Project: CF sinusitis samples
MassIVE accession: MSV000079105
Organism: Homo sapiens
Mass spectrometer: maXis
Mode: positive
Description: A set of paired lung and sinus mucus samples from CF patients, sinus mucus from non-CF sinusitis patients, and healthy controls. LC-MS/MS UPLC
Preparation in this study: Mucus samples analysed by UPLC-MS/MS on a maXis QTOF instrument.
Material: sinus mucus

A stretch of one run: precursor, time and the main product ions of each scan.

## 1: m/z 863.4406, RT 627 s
{"mz_array": [158.9658,181.0856,420.8902,530.8627,611.9384,648.5676,672.4219,725.7756,795.5975,863.4461], "intensity_array": [100,42,44,42,52,46,43,42,69,86]}

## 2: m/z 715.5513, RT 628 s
{"mz_array": [226.9523,239.9612,242.9235,294.9437,330.2601,375.9358,472.8124,510.2847,647.5628,648.5665], "intensity_array": [47,17,18,18,20,31,19,18,100,40]}

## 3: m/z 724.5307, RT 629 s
{"mz_array": [118.9684,158.9639,164.0080,184.0751,200.9551,226.9536,366.9147,681.4867,685.4410,724.5327], "intensity_array": [36,45,75,37,35,100,41,38,43,50]}

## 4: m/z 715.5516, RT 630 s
{"mz_array": [242.9300,243.9432,321.2479,354.2625,375.9570,379.9131,466.8636,534.8524,647.5602,648.5635], "intensity_array": [14,31,15,14,15,17,26,23,100,48]}

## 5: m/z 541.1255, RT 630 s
{"mz_array": [132.9822,158.9688,200.9528,202.9887,270.9814,413.2792,538.3310,539.4490,539.5906,541.1234], "intensity_array": [13,13,100,11,19,11,12,16,11,89]}

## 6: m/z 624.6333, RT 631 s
{"mz_array": [129.9881,158.9641,216.9229,226.9514,311.3002,323.0912,340.3612,341.3576,622.4332,624.6328], "intensity_array": [23,26,23,47,36,15,29,29,15,100]}

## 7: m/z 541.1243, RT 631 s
{"mz_array": [132.9868,135.0038,150.1296,158.9613,200.9536,226.9517,243.1255,265.9688,539.5866,541.1301], "intensity_array": [19,53,20,24,95,19,19,19,20,100]}

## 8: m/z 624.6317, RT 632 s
{"mz_array": [158.9678,200.9511,226.9514,282.3246,311.2958,340.3603,352.9026,404.9129,477.3063,624.6343], "intensity_array": [31,40,92,19,44,29,19,18,18,100]}

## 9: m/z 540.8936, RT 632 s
{"mz_array": [135.0043,136.0057,193.0474,200.9538,203.9937,226.9528,227.9622,305.1740,320.8699,366.9300], "intensity_array": [62,23,24,100,23,38,24,28,29,23]}

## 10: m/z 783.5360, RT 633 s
{"mz_array": [184.0733,200.9551,226.9507,308.8984,589.8008,647.5614,648.5672,780.5532,780.5667,781.4829], "intensity_array": [100,21,62,22,25,96,44,24,20,20]}

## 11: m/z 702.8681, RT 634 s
{"mz_array": [158.9632,217.1263,224.0964,226.9527,227.9558,293.1438,294.9418,339.2887,362.9286,527.8543], "intensity_array": [26,9,8,100,11,9,20,27,36,10]}

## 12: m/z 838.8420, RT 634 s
{"mz_array": [226.9540,253.1033,362.9294,363.9268,430.9146,431.9203,498.9025,499.9035,566.8950,647.5781], "intensity_array": [100,14,46,14,74,18,56,17,33,14]}

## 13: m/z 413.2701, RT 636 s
{"mz_array": [124.1089,135.0002,150.1272,207.0952,210.1105,230.9285,232.9775,278.1467,280.0419,335.1972], "intensity_array": [47,46,100,46,51,57,48,51,54,45]}

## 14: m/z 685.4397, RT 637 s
{"mz_array": [158.9613,193.0861,197.0750,211.0838,226.9534,343.1544,517.3130,529.4147,566.8054,685.4429], "intensity_array": [39,44,35,46,93,38,41,38,38,100]}

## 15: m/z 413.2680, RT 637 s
{"mz_array": [137.0591,150.1295,151.1289,209.0761,209.1107,253.1033,301.1440,317.1766,411.4387,413.2733], "intensity_array": [44,100,44,51,47,49,48,48,49,43]}

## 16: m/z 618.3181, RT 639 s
{"mz_array": [315.0645,317.0587,333.0706,334.0668,335.0661,521.2276,522.2313,523.2283,524.2379,577.2967], "intensity_array": [17,9,53,14,15,100,51,32,12,11]}

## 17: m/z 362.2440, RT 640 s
{"mz_array": [90.9755,158.9645,193.0142,226.9541,227.0286,300.8850,314.1851,360.2359,360.3681,362.2462], "intensity_array": [13,51,10,16,10,11,13,8,15,100]}

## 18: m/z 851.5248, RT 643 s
{"mz_array": [90.9755,150.1393,158.9642,200.9579,226.9538,243.9392,395.2319,602.8497,647.5641,648.5677], "intensity_array": [16,15,47,20,100,13,13,18,24,23]}

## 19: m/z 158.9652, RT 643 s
{"mz_array": [90.9736,117.0572,118.0433,130.0630,135.9894,143.0578,145.0776,146.0859], "intensity_array": [26,40,32,25,50,30,46,100]}

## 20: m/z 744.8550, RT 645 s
{"mz_array": [158.9694,184.0773,195.1059,200.9527,226.9520,265.9677,266.9662,270.9823,336.9319,430.9129], "intensity_array": [28,49,27,59,60,32,35,28,100,35]}

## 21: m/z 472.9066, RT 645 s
{"mz_array": [129.9901,135.0012,172.1152,200.9534,226.9560,265.9669,266.9695,270.9831,336.9339,471.3390], "intensity_array": [17,31,16,100,55,21,21,46,16,18]}

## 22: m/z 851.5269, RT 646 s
{"mz_array": [158.9648,226.9521,227.9501,310.9174,336.9266,446.8963,582.8824,602.8741,647.5682,780.5349], "intensity_array": [81,100,13,14,14,15,14,13,22,14]}

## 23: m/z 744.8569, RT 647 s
{"mz_array": [158.9664,184.0769,200.9520,226.9505,232.9077,265.9623,336.9315,362.9266,472.9120,647.5543], "intensity_array": [51,100,78,44,30,50,66,44,38,38]}

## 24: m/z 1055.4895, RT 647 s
{"mz_array": [226.9535,227.9622,294.9397,362.9292,430.9121,468.1330,647.5594,649.9164,650.8757,886.4225], "intensity_array": [74,27,77,100,29,29,51,18,19,19]}

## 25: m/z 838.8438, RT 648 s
{"mz_array": [158.9667,220.0688,226.9539,227.9652,312.0264,362.9313,363.9333,430.9160,498.9108,566.8840], "intensity_array": [34,20,82,18,18,94,26,100,41,25]}

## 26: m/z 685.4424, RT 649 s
{"mz_array": [150.1345,158.9664,222.9122,226.9511,244.9816,257.9548,280.9852,434.9200,449.8677,685.4336], "intensity_array": [27,39,31,67,24,24,28,24,28,100]}

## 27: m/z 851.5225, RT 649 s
{"mz_array": [158.9649,226.9533,227.2236,381.3031,466.8636,647.5659,696.7859,713.3209,722.5087,848.6392], "intensity_array": [31,100,10,16,13,23,11,10,11,13]}

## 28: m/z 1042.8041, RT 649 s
{"mz_array": [158.9613,226.9554,331.1721,420.9052,498.9027,566.8936,634.8782,770.8649,818.7704,893.8804], "intensity_array": [86,84,79,58,73,100,64,72,58,62]}

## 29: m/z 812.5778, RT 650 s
{"mz_array": [150.1286,200.9482,208.0024,226.9501,255.9641,265.9667,270.9835,362.9364,469.9297,647.5464], "intensity_array": [100,20,17,28,16,26,18,22,17,21]}

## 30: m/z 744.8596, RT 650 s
{"mz_array": [184.0732,200.9523,226.9544,237.1119,265.9649,270.9772,322.8766,336.9309,395.2240,472.9045], "intensity_array": [36,100,81,26,34,42,28,73,32,29]}
